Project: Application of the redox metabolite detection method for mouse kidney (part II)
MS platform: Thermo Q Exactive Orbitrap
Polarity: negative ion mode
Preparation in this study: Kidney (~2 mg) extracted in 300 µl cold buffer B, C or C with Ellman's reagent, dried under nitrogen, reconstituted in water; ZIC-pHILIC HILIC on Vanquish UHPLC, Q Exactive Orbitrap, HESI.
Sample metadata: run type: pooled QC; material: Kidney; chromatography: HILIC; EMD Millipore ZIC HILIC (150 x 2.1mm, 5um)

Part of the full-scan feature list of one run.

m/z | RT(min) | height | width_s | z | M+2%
515.830 | 19.60 | 5.9e4 | 25 | 1 | -
111.045 | 19.60 | 5.5e4 | 18 | - | -
841.720 | 19.60 | 5.4e4 | 6 | - | -
145.123 | 19.60 | 5.3e4 | 9 | - | -
924.676 | 19.60 | 5.2e4 | 7 | - | -
122.033 | 19.60 | 5.0e4 | 12 | - | -
419.866 | 19.63 | 1.4e5 | 31 | - | -
399.871 | 19.63 | 9.8e4 | 6 | - | -
548.815 | 19.63 | 6.7e4 | 4 | - | -
138.910 | 19.63 | 6.2e4 | 28 | - | -
123.971 | 19.63 | 6.2e4 | 30 | - | -
294.135 | 19.63 | 4.9e4 | 7 | - | -
115.004 | 19.63 | 4.8e4 | 9 | - | -
580.814 | 19.64 | 5.1e4 | 15 | - | -
401.871 | 19.65 | 2.1e5 | 34 | 1 | -
229.935 | 19.65 | 1.2e5 | 13 | - | -
246.942 | 19.65 | 9.5e4 | 5 | - | -
538.820 | 19.65 | 8.7e4 | 10 | - | -
662.772 | 19.65 | 8.2e4 | 37 | - | -
683.443 | 19.65 | 8.1e4 | 19 | - | -
403.875 | 19.65 | 7.5e4 | 3 | - | -
606.778 | 19.65 | 6.1e4 | 4 | - | -
116.080 | 19.65 | 5.3e4 | 28 | - | -
416.864 | 19.65 | 5.3e4 | 13 | - | -
383.879 | 19.65 | 5.0e4 | 4 | - | -
258.909 | 19.65 | 4.7e4 | 10 | - | -
122.025 | 19.65 | 4.6e4 | 27 | - | -
897.708 | 19.67 | 1.6e5 | 25 | - | -
386.881 | 19.67 | 1.5e5 | 27 | - | -
333.898 | 19.67 | 1.5e5 | 18 | - | -
147.030 | 19.67 | 8.9e4 | 4 | - | -
767.417 | 19.67 | 8.1e4 | 9 | - | -
183.103 | 19.67 | 7.9e4 | 45 | - | -
388.865 | 19.67 | 7.0e4 | 4 | - | -
518.850 | 19.67 | 5.9e4 | 16 | - | -
221.182 | 19.67 | 5.8e4 | 7 | - | -
547.827 | 19.67 | 5.0e4 | 13 | - | -
356.885 | 19.69 | 1.1e5 | 36 | - | -
331.894 | 19.69 | 5.4e4 | 9 | - | -
665.780 | 19.70 | 4.4e5 | 25 | 1 | -
632.794 | 19.70 | 3.8e5 | 27 | - | -
579.811 | 19.70 | 3.1e5 | 27 | - | -
738.759 | 19.70 | 2.8e5 | 24 | - | -
844.727 | 19.70 | 1.8e5 | 25 | - | -
877.712 | 19.70 | 1.7e5 | 22 | - | -
368.384 | 19.70 | 1.4e5 | 21 | - | -
523.819 | 19.70 | 1.2e5 | 31 | - | -
452.852 | 19.70 | 9.1e4 | 5 | - | -
373.885 | 19.70 | 8.3e4 | 9 | - | -
666.282 | 19.70 | 8.2e4 | 22 | 2 | -
802.742 | 19.70 | 7.5e4 | 15 | - | -
644.788 | 19.70 | 7.0e4 | 11 | - | -
555.813 | 19.70 | 6.5e4 | 6 | - | -
100.982 | 19.70 | 6.1e4 | 15 | - | -
591.803 | 19.70 | 6.1e4 | 4 | - | -
230.936 | 19.70 | 5.7e4 | 22 | - | -
545.826 | 19.70 | 4.8e4 | 4 | - | -
453.850 | 19.72 | 1.2e5 | 27 | - | -
470.838 | 19.72 | 8.9e4 | 9 | - | -
311.891 | 19.72 | 2.3e5 | 4 | - | -
450.842 | 19.72 | 1.4e5 | 39 | - | -
526.828 | 19.72 | 9.9e4 | 7 | - | -
946.673 | 19.72 | 8.0e4 | 10 | - | -
272.921 | 19.72 | 7.8e4 | 23 | - | -
472.850 | 19.72 | 7.8e4 | 12 | - | -
560.317 | 19.72 | 7.7e4 | 8 | - | -
558.818 | 19.72 | 7.1e4 | 16 | - | -
295.405 | 19.72 | 6.1e4 | 6 | - | -
190.943 | 19.72 | 5.7e4 | 6 | - | -
286.922 | 19.72 | 5.6e4 | 7 | - | -
696.773 | 19.74 | 4.8e4 | 19 | - | -
685.778 | 19.75 | 3.6e5 | 24 | - | -
791.743 | 19.75 | 2.3e5 | 21 | - | -
505.834 | 19.75 | 1.3e5 | 12 | - | -
629.786 | 19.75 | 1.1e5 | 28 | 1 | -
556.806 | 19.75 | 1.1e5 | 36 | 2 | -
601.799 | 19.75 | 9.3e4 | 10 | - | -
295.907 | 19.75 | 9.2e4 | 33 | - | -
348.888 | 19.75 | 8.6e4 | 27 | - | -
611.801 | 19.75 | 8.2e4 | 10 | - | -
580.312 | 19.75 | 8.2e4 | 9 | - | -
654.786 | 19.75 | 7.9e4 | 22 | - | -
633.296 | 19.75 | 7.6e4 | 22 | - | -
469.845 | 19.75 | 6.0e4 | 7 | - | -
178.975 | 19.75 | 5.7e4 | 10 | - | -
191.020 | 19.75 | 5.5e4 | 16 | - | -
363.882 | 19.75 | 4.9e4 | 3 | - | -
680.764 | 19.75 | 4.8e4 | 4 | - | -
320.902 | 19.75 | 4.7e4 | 6 | - | -
930.693 | 19.77 | 4.7e5 | 28 | 1 | -
771.747 | 19.77 | 2.3e5 | 27 | - | -
364.873 | 19.77 | 2.2e5 | 45 | - | -
401.370 | 19.77 | 1.7e5 | 24 | - | -
950.690 | 19.77 | 9.5e4 | 22 | - | -
758.757 | 19.77 | 9.3e4 | 24 | - | -
495.834 | 19.77 | 7.4e4 | 31 | 2 | -
507.835 | 19.77 | 7.4e4 | 27 | 1 | -
674.781 | 19.77 | 7.4e4 | 9 | - | -
792.245 | 19.77 | 5.9e4 | 9 | - | -
661.778 | 19.77 | 5.5e4 | 30 | 2 | -
448.837 | 19.77 | 5.2e4 | 4 | - | -
559.815 | 19.80 | 3.9e5 | 27 | - | -
200.957 | 19.80 | 2.2e5 | 64 | - | -
333.898 | 19.80 | 1.6e5 | 9 | - | -
348.387 | 19.80 | 1.6e5 | 24 | - | -
478.858 | 19.80 | 1.5e5 | 39 | - | -
576.802 | 19.80 | 1.4e5 | 18 | - | -
652.791 | 19.80 | 1.1e5 | 31 | - | -
101.981 | 19.80 | 1.0e5 | 54 | - | -
682.771 | 19.80 | 1.0e5 | 6 | - | -
277.925 | 19.80 | 7.3e4 | 4 | - | -
583.798 | 19.80 | 5.5e4 | 4 | - | -
739.260 | 19.80 | 5.0e4 | 15 | - | -
633.796 | 19.80 | 4.8e4 | 5 | - | -
96.988 | 19.82 | 2.1e5 | 34 | - | -
314.900 | 19.82 | 1.6e5 | 18 | - | -
908.709 | 19.82 | 1.4e5 | 28 | - | -
970.686 | 19.82 | 1.2e5 | 28 | - | -
484.850 | 19.82 | 1.1e5 | 24 | - | -
983.676 | 19.82 | 9.9e4 | 19 | - | -
864.721 | 19.82 | 9.0e4 | 28 | - | -
788.736 | 19.82 | 7.4e4 | 24 | - | -
664.782 | 19.82 | 7.0e4 | 21 | - | -
686.280 | 19.82 | 6.7e4 | 24 | - | -
223.134 | 19.82 | 5.6e4 | 3 | - | -
566.805 | 19.82 | 5.6e4 | 9 | - | -
137.036 | 19.82 | 5.4e4 | 22 | - | -
102.056 | 19.82 | 5.1e4 | 15 | - | -
383.878 | 19.82 | 4.9e4 | 4 | - | -
111.020 | 19.82 | 4.9e4 | 10 | - | -
438.865 | 19.85 | 1.1e5 | 42 | - | -
391.867 | 19.85 | 1.0e5 | 6 | - | -
189.943 | 19.85 | 8.3e4 | 31 | - | -
672.770 | 19.85 | 5.0e4 | 7 | - | -
172.142 | 19.85 | 4.8e4 | 7 | - | -
335.899 | 19.87 | 1.3e5 | 13 | - | -
548.815 | 19.87 | 6.9e4 | 13 | 2 | -
619.789 | 19.87 | 5.4e4 | 4 | - | -
372.894 | 19.90 | 1.8e5 | 47 | - | -
673.769 | 19.90 | 1.1e5 | 12 | - | -
746.747 | 19.90 | 8.5e4 | 12 | - | -
112.999 | 19.90 | 7.2e4 | 36 | - | -
477.834 | 19.90 | 6.6e4 | 4 | - | -
613.300 | 19.90 | 6.5e4 | 30 | - | -
694.766 | 19.90 | 6.0e4 | 27 | - | -
436.860 | 19.90 | 5.9e4 | 15 | - | -
383.878 | 19.90 | 5.7e4 | 4 | - | -
522.826 | 19.90 | 5.3e4 | 8 | - | -
693.765 | 19.92 | 8.0e4 | 13 | - | -
726.750 | 19.92 | 1.1e5 | 10 | - | -
640.781 | 19.92 | 9.7e4 | 19 | - | -
427.855 | 19.92 | 5.5e4 | 5 | - | -
200.174 | 19.92 | 5.3e4 | 9 | - | -
513.822 | 19.92 | 5.1e4 | 12 | - | -
409.357 | 19.92 | 4.8e4 | 9 | - | -
946.668 | 19.95 | 1.0e5 | 12 | - | -
567.802 | 19.95 | 8.9e4 | 7 | - | -
779.735 | 19.95 | 7.5e4 | 6 | - | -
563.801 | 19.95 | 5.2e4 | 7 | - | -
514.823 | 19.95 | 4.8e4 | 4 | - | -
116.959 | 19.97 | 4.1e5 | 7 | - | -
408.855 | 19.97 | 3.1e5 | 11 | - | -
595.785 | 19.97 | 6.5e4 | 7 | - | -
318.888 | 19.97 | 4.9e4 | 4 | - | -
355.872 | 19.99 | 2.9e5 | 11 | - | -
587.798 | 19.99 | 1.2e5 | 4 | - | -
620.785 | 19.99 | 1.1e5 | 10 | - | -
138.941 | 20.00 | 3.9e5 | 9 | - | -
840.704 | 20.00 | 1.4e5 | 10 | - | -
734.737 | 20.00 | 1.2e5 | 10 | - | -
424.853 | 20.00 | 9.1e4 | 7 | - | -
564.794 | 20.00 | 6.2e4 | 13 | - | -
461.838 | 20.00 | 6.0e4 | 9 | - | -
454.839 | 20.00 | 5.3e4 | 10 | - | -
522.806 | 20.02 | 3.0e5 | 9 | - | -
628.772 | 20.02 | 2.6e5 | 9 | - | -
375.869 | 20.02 | 2.6e5 | 12 | 1 | -
562.800 | 20.02 | 1.8e5 | 11 | - | -
352.864 | 20.02 | 9.6e4 | 10 | - | -
234.945 | 20.02 | 6.8e4 | 19 | - | -
399.855 | 20.02 | 6.4e4 | 6 | - | -
575.789 | 20.02 | 5.9e4 | 4 | - | -
962.642 | 20.02 | 5.3e4 | 6 | - | -
656.755 | 20.02 | 4.8e4 | 7 | - | -
328.888 | 20.02 | 4.7e4 | 12 | - | -
356.873 | 20.02 | 4.7e4 | 5 | - | -
478.824 | 20.02 | 4.7e4 | 6 | - | -
456.834 | 20.04 | 4.1e5 | 11 | 1 | 16
648.769 | 20.04 | 4.8e4 | 9 | - | -
856.678 | 20.05 | 8.6e4 | 6 | - | -
155.108 | 20.05 | 6.9e4 | 24 | - | -
192.911 | 20.05 | 6.8e4 | 15 | - | -
681.756 | 20.05 | 5.6e4 | 9 | - | -
531.806 | 20.05 | 5.3e4 | 10 | - | -
494.830 | 20.05 | 5.2e4 | 11 | - | -
466.816 | 20.05 | 4.8e4 | 4 | - | -
372.860 | 20.07 | 7.0e4 | 10 | - | -
644.746 | 20.07 | 1.6e5 | 6 | - | -
383.856 | 20.07 | 9.0e4 | 9 | 1 | -
578.773 | 20.07 | 8.6e4 | 8 | 1 | 23
150.002 | 20.07 | 7.1e4 | 25 | - | -
246.904 | 20.07 | 6.8e4 | 15 | - | -
750.713 | 20.07 | 6.5e4 | 6 | - | -
388.867 | 20.07 | 6.3e4 | 16 | - | -
312.875 | 20.07 | 6.1e4 | 11 | - | -
425.843 | 20.07 | 6.0e4 | 10 | - | -
111.045 | 20.07 | 5.3e4 | 37 | - | -
432.839 | 20.07 | 5.2e4 | 3 | - | -
450.817 | 20.07 | 5.2e4 | 9 | - | -
191.020 | 20.07 | 4.9e4 | 37 | - | -
424.829 | 20.09 | 1.2e5 | 6 | 1 | -
254.919 | 20.09 | 4.9e4 | 15 | - | -
538.780 | 20.10 | 1.5e5 | 9 | - | -
363.859 | 20.10 | 1.3e5 | 9 | 1 | -
405.846 | 20.10 | 6.5e4 | 13 | - | -
432.816 | 20.12 | 3.6e5 | 10 | - | -
594.747 | 20.12 | 5.3e4 | 10 | 1 | 61
410.825 | 20.12 | 5.3e4 | 12 | - | -
472.808 | 20.12 | 1.9e5 | 10 | - | -
371.847 | 20.12 | 9.3e4 | 6 | - | -
344.853 | 20.12 | 7.9e4 | 4 | - | -
660.720 | 20.12 | 7.4e4 | 7 | - | -
413.834 | 20.12 | 5.6e4 | 7 | - | -
322.895 | 20.12 | 5.2e4 | 11 | - | -
434.814 | 20.12 | 4.8e4 | 12 | - | -
366.844 | 20.15 | 4.4e5 | 10 | - | -
282.903 | 20.15 | 9.7e4 | 15 | - | -
250.947 | 20.15 | 7.2e4 | 14 | - | -
368.842 | 20.15 | 7.0e4 | 9 | - | -
328.849 | 20.15 | 6.5e4 | 14 | - | -
304.870 | 20.15 | 5.9e4 | 15 | - | -
532.772 | 20.15 | 5.1e4 | 9 | - | -
172.142 | 20.15 | 4.7e4 | 15 | - | -
448.790 | 20.17 | 3.0e5 | 12 | 1 | -
488.782 | 20.17 | 1.1e5 | 11 | 1 | 32
554.755 | 20.17 | 1.0e5 | 9 | - | -
206.911 | 20.17 | 9.6e4 | 19 | - | -
222.924 | 20.17 | 8.0e4 | 22 | - | -
165.997 | 20.17 | 5.5e4 | 16 | - | -
250.919 | 20.17 | 5.1e4 | 18 | - | -
676.695 | 20.17 | 5.1e4 | 6 | - | -
326.852 | 20.19 | 5.1e5 | 14 | 1 | -
156.952 | 20.20 | 2.9e5 | 39 | - | -
570.729 | 20.20 | 1.1e5 | 9 | - | -
384.816 | 20.20 | 8.3e4 | 13 | - | -
466.762 | 20.20 | 7.6e4 | 15 | - | -
440.803 | 20.20 | 7.1e4 | 6 | - | -
107.050 | 20.20 | 5.6e4 | 37 | - | -
262.878 | 20.22 | 1.1e5 | 16 | - | -
450.788 | 20.22 | 6.0e4 | 12 | - | -
360.826 | 20.22 | 5.4e4 | 15 | - | -
175.025 | 20.22 | 4.8e4 | 13 | - | -
178.934 | 20.22 | 4.8e4 | 12 | - | -
115.004 | 20.22 | 4.7e4 | 19 | - | -
382.818 | 20.25 | 3.2e5 | 16 | 1 | -
464.764 | 20.25 | 2.3e5 | 21 | - | -
504.756 | 20.25 | 1.1e5 | 13 | - | -
586.703 | 20.25 | 1.0e5 | 13 | - | -
238.897 | 20.25 | 5.3e4 | 7 | - | -
522.727 | 20.25 | 4.9e4 | 21 | - | -
564.721 | 20.27 | 6.0e4 | 15 | - | -
724.616 | 20.30 | 5.8e4 | 13 | - | -
398.792 | 20.32 | 3.3e5 | 45 | 1 | -
602.676 | 20.32 | 9.9e4 | 18 | - | -
708.643 | 20.32 | 4.6e4 | 10 | - | -
482.735 | 20.34 | 9.8e4 | 37 | - | -
278.852 | 20.35 | 1.8e5 | 45 | - | -
520.730 | 20.35 | 1.0e5 | 17 | - | -
238.889 | 20.35 | 8.6e4 | 18 | - | -
221.155 | 20.37 | 5.9e4 | 9 | - | -
420.815 | 20.37 | 5.3e4 | 4 | - | -
320.843 | 20.40 | 2.0e5 | 43 | - | -
96.977 | 20.40 | 1.3e5 | 70 | - | -
400.790 | 20.40 | 9.5e4 | 22 | - | -
536.703 | 20.40 | 8.5e4 | 34 | - | -
538.701 | 20.40 | 7.1e4 | 3 | - | -
278.878 | 20.40 | 4.7e4 | 6 | - | -
414.766 | 20.42 | 3.6e5 | 33 | - | -
360.797 | 20.42 | 1.9e5 | 39 | - | -
109.041 | 20.42 | 1.2e5 | 6 | - | -
260.905 | 20.42 | 1.1e5 | 29 | - | -
161.945 | 20.42 | 6.3e4 | 43 | - | -
862.530 | 20.42 | 5.9e4 | 10 | - | -
194.949 | 20.42 | 5.7e4 | 42 | - | -
380.823 | 20.42 | 5.3e4 | 45 | - | -
740.591 | 20.42 | 4.9e4 | 7 | - | -
618.652 | 20.44 | 9.5e4 | 31 | 1 | -
582.692 | 20.44 | 4.9e4 | 10 | - | -
496.711 | 20.45 | 3.0e5 | 31 | 1 | -
480.738 | 20.45 | 2.7e5 | 40 | - | -
134.970 | 20.45 | 5.7e4 | 25 | - | -
604.675 | 20.45 | 5.0e4 | 15 | - | -
139.976 | 20.45 | 4.7e4 | 33 | - | -
460.754 | 20.47 | 4.8e4 | 6 | - | -
232.905 | 20.50 | 1.0e5 | 33 | - | -
420.800 | 20.50 | 9.9e4 | 39 | - | -
117.955 | 20.50 | 9.2e4 | 43 | - | -
118.964 | 20.50 | 8.9e4 | 39 | - | -
162.954 | 20.52 | 5.7e4 | 28 | - | -
620.650 | 20.55 | 5.0e4 | 30 | - | -
89.024 | 20.57 | 3.8e5 | 127 | - | -
580.696 | 20.57 | 1.0e5 | 24 | - | -
117.963 | 20.57 | 9.8e4 | 40 | - | -
161.953 | 20.57 | 7.7e4 | 37 | - | -
254.871 | 20.57 | 7.6e4 | 18 | - | -
474.731 | 20.57 | 7.2e4 | 27 | - | -
116.955 | 20.57 | 5.8e4 | 18 | - | -
598.666 | 20.57 | 5.2e4 | 16 | - | -
74.968 | 20.60 | 1.7e5 | 37 | - | -
294.826 | 20.60 | 1.5e5 | 34 | - | -
172.926 | 20.60 | 1.5e5 | 36 | - | -
376.771 | 20.60 | 1.3e5 | 28 | - | -
298.861 | 20.60 | 9.3e4 | 26 | - | -
436.789 | 20.60 | 4.8e4 | 7 | - | -
216.916 | 20.62 | 2.3e5 | 39 | - | -
634.625 | 20.62 | 8.9e4 | 25 | - | -
636.624 | 20.62 | 5.4e4 | 21 | - | -
292.827 | 20.65 | 5.0e5 | 33 | - | -
238.859 | 20.65 | 4.1e5 | 33 | - | -
374.773 | 20.65 | 3.2e5 | 30 | - | -
162.947 | 20.65 | 2.6e5 | 37 | - | -
436.774 | 20.65 | 1.9e5 | 27 | - | -
430.740 | 20.65 | 1.6e5 | 27 | - | -
512.685 | 20.65 | 1.3e5 | 24 | - | -
498.709 | 20.65 | 1.2e5 | 33 | - | -
314.851 | 20.65 | 9.2e4 | 36 | - | -
458.757 | 20.65 | 8.7e4 | 32 | - | -
432.738 | 20.65 | 7.7e4 | 6 | - | -
612.643 | 20.65 | 5.8e4 | 15 | - | -
718.607 | 20.65 | 5.2e4 | 27 | - | -
336.817 | 20.67 | 4.2e5 | 31 | - | -
200.903 | 20.67 | 1.2e5 | 33 | - | -
416.764 | 20.67 | 1.2e5 | 33 | - | -
596.669 | 20.67 | 1.1e5 | 27 | 1 | -
156.913 | 20.72 | 1.8e5 | 34 | - | -
514.683 | 20.72 | 6.4e4 | 18 | - | -
438.772 | 20.72 | 6.3e4 | 27 | - | -
396.797 | 20.72 | 4.8e4 | 30 | - | -
237.864 | 20.75 | 6.5e4 | 16 | - | -
552.677 | 20.75 | 6.3e4 | 30 | - | -
322.841 | 20.75 | 6.1e4 | 6 | - | -
338.815 | 20.77 | 1.2e5 | 31 | - | -
336.808 | 20.80 | 4.7e4 | 24 | - | -
